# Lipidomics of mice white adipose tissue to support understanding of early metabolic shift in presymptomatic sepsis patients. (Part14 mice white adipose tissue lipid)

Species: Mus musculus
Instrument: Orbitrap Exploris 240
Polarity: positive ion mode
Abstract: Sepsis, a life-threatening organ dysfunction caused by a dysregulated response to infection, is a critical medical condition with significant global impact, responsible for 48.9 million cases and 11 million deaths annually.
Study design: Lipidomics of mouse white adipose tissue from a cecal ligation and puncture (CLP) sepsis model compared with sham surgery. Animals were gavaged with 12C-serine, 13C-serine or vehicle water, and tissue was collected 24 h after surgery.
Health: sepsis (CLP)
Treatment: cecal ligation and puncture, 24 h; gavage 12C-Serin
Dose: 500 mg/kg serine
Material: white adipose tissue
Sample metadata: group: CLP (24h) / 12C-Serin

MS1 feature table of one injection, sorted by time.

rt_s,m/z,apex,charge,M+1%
335,783.110,1.2e6,1,75
335,745.154,7.7e5,1,73
335,1034.798,3.3e5,1,68
339,788.269,7.7e5,1,74
340,926.251,5.1e5,1,83
342,940.228,2.0e6,1,91
342,612.200,2.1e6,1,57
342,968.260,1.7e6,1,85
342,955.245,7.1e5,1,92
342,933.126,5.4e5,1,87
342,917.148,3.3e5,-,-
342,879.159,3.3e5,1,56
342,918.147,3.2e5,-,-
342,919.150,3.2e5,1,57
343,954.243,7.3e5,-,-
343,877.160,4.5e5,-,-
345,830.569,1.1e6,1,55
345,754.562,1.1e6,1,57
345,698.499,7.2e5,1,60
345,726.531,3.5e5,1,50
345,740.546,3.3e5,-,-
347,728.231,4.9e5,-,-
347,687.121,4.3e5,-,-
347,822.147,3.6e5,1,72
347,670.157,3.3e5,-,-
347,714.214,2.3e6,1,63
347,202.078,1.6e6,1,12
347,866.229,8.1e5,1,55
347,729.231,3.8e5,1,73
348,864.231,9.9e5,-,-
348,780.553,9.8e5,1,49
348,865.232,8.8e5,-,-
348,801.161,7.3e5,1,70
348,878.248,3.5e5,1,79
348,203.086,3.4e5,-,-
348,671.156,3.2e5,-,-
349,730.538,1.9e6,1,47
349,669.156,4.8e5,-,-
349,857.129,4.1e5,1,73
351,782.568,4.6e5,-,-
352,968.260,3.9e6,1,84
352,954.244,1.2e6,1,79
352,933.127,7.5e5,1,75
352,917.150,5.2e5,-,-
352,910.218,3.2e5,1,74
353,940.228,3.3e6,1,91
353,918.146,5.1e5,1,82
353,788.269,4.7e5,1,73
353,878.161,3.5e5,-,-
353,783.571,3.0e5,1,36
354,654.247,3.0e6,1,67
354,379.014,8.0e5,-,-
354,627.284,3.3e5,1,52
354,879.160,3.2e5,-,-
355,445.120,1.3e6,1,39
355,355.070,7.1e5,1,33
355,647.145,7.6e5,1,51
355,668.263,5.6e5,-,-
355,689.560,5.1e5,1,34
355,804.266,4.3e5,-,-
355,669.263,3.9e5,-,-
356,517.902,6.9e5,2,54
356,832.294,4.2e5,1,75
359,402.349,4.3e5,1,34
360,790.212,1.8e6,1,71
360,804.226,7.7e5,1,82
360,783.110,7.1e5,1,67
360,818.241,5.6e5,-,-
360,385.347,3.9e5,1,29
361,819.241,4.8e5,1,63
361,745.154,4.1e5,-,-
361,746.153,3.7e5,-,-
361,671.243,9.0e5,-,-
361,747.152,2.9e5,1,62
362,672.241,6.3e5,-,-
362,577.127,3.7e5,1,50
363,972.164,4.4e5,1,94
363,1028.226,3.0e5,1,86
366,445.368,3.1e5,-,-
367,723.142,1.3e6,-,-
367,725.141,6.4e5,-,-
367,730.245,6.2e5,1,75
367,579.106,3.3e5,-,-
368,595.136,2.9e6,1,60
368,744.260,7.3e5,-,-
368,780.553,1.3e6,-,-
370,858.248,3.4e6,1,29
370,866.265,2.0e6,1,63
370,225.043,1.9e6,-,-
370,836.230,1.2e6,-,-
371,877.261,3.3e6,-,-
371,371.101,3.2e6,1,26
371,445.120,2.7e6,1,38
371,891.277,2.5e6,-,-
371,851.390,2.4e6,-,-
371,213.065,1.6e6,-,-
371,430.088,1.3e6,-,-
371,227.451,1.3e6,-,-
371,227.022,1.3e6,-,-
371,901.261,1.2e6,-,-
